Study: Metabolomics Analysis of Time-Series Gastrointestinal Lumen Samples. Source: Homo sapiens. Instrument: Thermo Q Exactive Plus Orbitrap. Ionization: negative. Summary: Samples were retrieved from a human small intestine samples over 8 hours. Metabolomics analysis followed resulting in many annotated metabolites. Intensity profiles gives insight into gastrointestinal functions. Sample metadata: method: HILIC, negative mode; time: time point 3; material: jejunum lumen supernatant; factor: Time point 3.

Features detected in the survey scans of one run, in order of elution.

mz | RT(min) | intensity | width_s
61.9868 | 8.51 | 1.6e5 | 4
221.9017 | 8.51 | 7.7e4 | 20
116.9269 | 8.52 | 4.7e5 | 5
302.1347 | 8.52 | 2.8e5 | 5
132.8663 | 8.52 | 2.2e5 | 4
332.1454 | 8.52 | 1.8e5 | 2
260.9573 | 8.52 | 1.7e5 | 3
373.1717 | 8.52 | 1.6e5 | 2
391.1645 | 8.52 | 1.2e5 | 3
102.9552 | 8.52 | 8.0e4 | 4
597.2006 | 8.52 | 7.9e4 | 2
140.9845 | 8.52 | 7.6e4 | 14
323.1116 | 8.53 | 2.7e5 | 3
89.0229 | 8.54 | 3.3e5 | 3
267.0977 | 8.54 | 2.0e5 | 3
355.1224 | 8.54 | 9.8e4 | 2
244.1292 | 8.55 | 4.2e5 | 3
388.1710 | 8.55 | 1.9e5 | 2
629.2508 | 8.55 | 1.9e5 | 2
455.1004 | 8.56 | 4.8e5 | 3
460.1658 | 8.56 | 1.9e5 | 3
586.2451 | 8.56 | 1.3e5 | 2
404.1031 | 8.56 | 4.0e5 | 3
683.2236 | 8.56 | 1.3e5 | 2
426.1241 | 8.56 | 1.1e5 | 3
459.0434 | 8.56 | 8.8e4 | 4
144.9219 | 8.56 | 8.1e4 | 15
116.0701 | 8.57 | 1.5e5 | 1
523.0876 | 8.57 | 9.4e4 | 3
460.2399 | 8.57 | 7.9e4 | 3
487.2507 | 8.57 | 9.6e4 | 3
573.2133 | 8.58 | 3.0e5 | 2
591.2770 | 8.58 | 1.1e5 | 4
595.1953 | 8.58 | 9.1e4 | 2
213.0867 | 8.58 | 3.9e5 | 3
75.0072 | 8.58 | 9.0e4 | 1
372.1875 | 8.59 | 1.3e5 | 3
343.1611 | 8.59 | 2.1e5 | 4
253.0796 | 8.59 | 1.8e5 | 3
243.0976 | 8.59 | 1.4e5 | 2
478.1526 | 8.59 | 1.4e5 | 2
531.2029 | 8.59 | 1.1e5 | 2
116.9269 | 8.60 | 3.2e5 | 2
361.1718 | 8.60 | 2.5e5 | 3
547.2142 | 8.60 | 1.1e5 | 3
145.0603 | 8.61 | 2.1e5 | 2
402.1981 | 8.61 | 3.2e5 | 3
358.1721 | 8.61 | 1.5e5 | 2
257.0746 | 8.61 | 7.6e4 | 3
438.1747 | 8.61 | 8.2e4 | 3
65.0129 | 8.62 | 9.6e4 | 6
530.7325 | 8.62 | 7.7e4 | 2
301.1507 | 8.62 | 7.6e4 | 3
305.1540 | 8.62 | 2.9e5 | 4
340.1269 | 8.62 | 1.7e5 | 3
292.0963 | 8.63 | 1.1e5 | 3
75.0072 | 8.63 | 9.6e4 | 2
102.9552 | 8.63 | 8.0e4 | 5
172.9565 | 8.64 | 9.9e4 | 5
89.0228 | 8.64 | 4.2e5 | 7
116.9269 | 8.64 | 3.4e5 | 3
132.8663 | 8.64 | 2.2e5 | 4
61.9868 | 8.64 | 1.4e5 | 2
533.2561 | 8.64 | 1.4e5 | 2
299.1351 | 8.64 | 1.2e5 | 4
190.9271 | 8.64 | 1.1e5 | 7
299.9181 | 8.64 | 8.6e4 | 5
395.1539 | 8.64 | 7.8e4 | 3
643.3407 | 8.65 | 1.6e5 | 2
263.0698 | 8.65 | 1.0e5 | 2
604.2395 | 8.65 | 8.7e4 | 2
503.2458 | 8.65 | 7.7e4 | 2
232.0250 | 8.67 | 2.5e5 | 2
118.0494 | 8.67 | 1.2e5 | 2
388.1828 | 8.67 | 1.2e5 | 3
390.8691 | 8.67 | 8.3e4 | 15
332.1453 | 8.67 | 3.0e5 | 3
132.8663 | 8.67 | 2.2e5 | 3
350.9710 | 8.67 | 1.4e5 | 2
274.1401 | 8.67 | 1.4e5 | 2
346.1608 | 8.68 | 4.2e5 | 2
171.0761 | 8.68 | 1.6e5 | 3
292.0715 | 8.68 | 1.2e5 | 7
616.2934 | 8.68 | 8.9e4 | 2
229.0819 | 8.68 | 4.0e5 | 2
172.0874 | 8.68 | 3.1e5 | 3
370.0872 | 8.68 | 2.5e5 | 3
245.0421 | 8.68 | 2.0e5 | 2
421.1405 | 8.68 | 1.3e5 | 2
374.1559 | 8.70 | 8.0e4 | 4
230.1135 | 8.70 | 2.3e5 | 3
75.0072 | 8.70 | 1.0e5 | 32
75.5246 | 8.71 | 3.5e5 | 3
75.5260 | 8.71 | 2.1e5 | 3
128.0337 | 8.71 | 1.9e5 | 1
78.9573 | 8.71 | 1.4e5 | 3
60.5193 | 8.71 | 8.1e4 | 3
127.0497 | 8.72 | 6.4e5 | 3
112.9840 | 8.72 | 3.4e5 | 2
149.0854 | 8.73 | 5.8e5 | 2
407.1947 | 8.73 | 3.3e5 | 4
131.0748 | 8.73 | 2.1e5 | 3
65.0130 | 8.73 | 1.2e5 | 7
291.1302 | 8.73 | 1.1e5 | 3
659.2660 | 8.73 | 7.8e4 | 4
112.9840 | 8.74 | 3.6e5 | 1
146.0575 | 8.74 | 1.4e5 | 4
296.1613 | 8.74 | 1.1e5 | 3
318.1432 | 8.75 | 1.7e5 | 3
572.2670 | 8.75 | 2.1e5 | 3
313.1119 | 8.75 | 1.7e5 | 3
100.9320 | 8.75 | 1.7e5 | 5
450.1650 | 8.75 | 8.5e4 | 2
260.1243 | 8.76 | 3.3e5 | 4
444.2085 | 8.76 | 3.0e5 | 3
213.0480 | 8.76 | 2.3e5 | 3
285.9889 | 8.76 | 1.9e5 | 3
218.0794 | 8.76 | 1.3e5 | 3
331.9942 | 8.76 | 1.3e5 | 3
294.1087 | 8.76 | 4.5e5 | 3
403.1820 | 8.76 | 2.2e5 | 3
345.1767 | 8.76 | 1.8e5 | 3
407.1559 | 8.76 | 1.3e5 | 3
423.2350 | 8.76 | 1.2e5 | 3
100.9320 | 8.77 | 2.1e5 | 5
396.1397 | 8.77 | 1.4e5 | 3
74.0231 | 8.77 | 1.1e5 | 1
233.9348 | 8.77 | 1.1e5 | 17
116.0238 | 8.77 | 8.9e4 | 31
416.2138 | 8.78 | 2.2e5 | 2
228.0979 | 8.78 | 2.2e5 | 4
361.1370 | 8.78 | 1.7e5 | 3
272.0855 | 8.78 | 1.4e5 | 3
275.1044 | 8.78 | 1.3e5 | 3
359.1562 | 8.78 | 1.1e5 | 4
244.9623 | 8.79 | 5.3e5 | 4
75.0294 | 8.79 | 2.7e5 | 2
242.1136 | 8.79 | 2.5e5 | 3
193.0340 | 8.79 | 2.4e5 | 16
364.1560 | 8.79 | 1.6e5 | 3
233.9288 | 8.79 | 1.4e5 | 16
246.1086 | 8.79 | 1.3e5 | 6
185.9460 | 8.79 | 8.6e4 | 16
247.9811 | 8.80 | 5.8e5 | 4
74.0232 | 8.80 | 2.6e5 | 2
302.1346 | 8.80 | 2.4e5 | 3
106.0463 | 8.80 | 2.1e5 | 4
600.2622 | 8.80 | 2.1e5 | 4
132.8663 | 8.80 | 2.1e5 | 5
231.0588 | 8.80 | 2.1e5 | 4
172.0213 | 8.80 | 1.7e5 | 5
234.0776 | 8.80 | 5.2e5 | 4
116.9269 | 8.80 | 3.2e5 | 9
358.1718 | 8.80 | 3.0e5 | 3
237.0964 | 8.80 | 2.7e5 | 4
229.9361 | 8.80 | 2.7e5 | 17
432.2086 | 8.80 | 1.1e5 | 3
330.1295 | 8.80 | 9.7e4 | 5
423.1509 | 8.80 | 8.1e4 | 3
392.1122 | 8.81 | 2.4e5 | 3
295.0925 | 8.81 | 1.2e5 | 4
65.0130 | 8.81 | 1.1e5 | 43
143.9505 | 8.81 | 1.0e5 | 16
330.0151 | 8.82 | 9.3e4 | 3
521.6685 | 8.82 | 7.6e4 | 2
232.9304 | 8.82 | 5.4e5 | 17
267.1454 | 8.82 | 4.8e5 | 3
494.1878 | 8.82 | 4.2e5 | 2
373.1716 | 8.82 | 3.0e5 | 3
175.0401 | 8.82 | 2.2e5 | 5
390.8691 | 8.82 | 1.4e5 | 21
568.2245 | 8.82 | 1.3e5 | 2
235.0747 | 8.82 | 1.0e5 | 4
157.9297 | 8.82 | 9.6e4 | 15
286.1875 | 8.82 | 9.5e4 | 3
367.1376 | 8.82 | 9.2e4 | 2
330.1408 | 8.83 | 1.7e5 | 3
480.2085 | 8.83 | 1.3e5 | 3
387.1873 | 8.84 | 4.5e5 | 3
89.0228 | 8.84 | 3.6e5 | 8
105.0177 | 8.84 | 7.8e4 | 3
112.9840 | 8.85 | 4.7e5 | 8
113.0340 | 8.85 | 3.9e5 | 6
347.1559 | 8.86 | 3.5e5 | 3
389.1667 | 8.86 | 3.3e5 | 3
271.9734 | 8.86 | 2.1e5 | 2
199.0323 | 8.86 | 1.7e5 | 2
309.0961 | 8.86 | 1.6e5 | 2
459.1985 | 8.86 | 1.5e5 | 3
132.0480 | 8.86 | 1.4e5 | 5
638.2776 | 8.86 | 1.1e5 | 3
285.0806 | 8.86 | 8.4e4 | 2
114.0181 | 8.86 | 1.5e5 | 4
329.2184 | 8.86 | 9.1e4 | 4
624.2619 | 8.86 | 9.0e4 | 3
433.1922 | 8.86 | 8.0e4 | 3
247.0385 | 8.86 | 7.7e4 | 3
105.0733 | 8.87 | 5.2e5 | 1
288.1192 | 8.87 | 3.6e5 | 5
317.1243 | 8.87 | 1.6e5 | 4
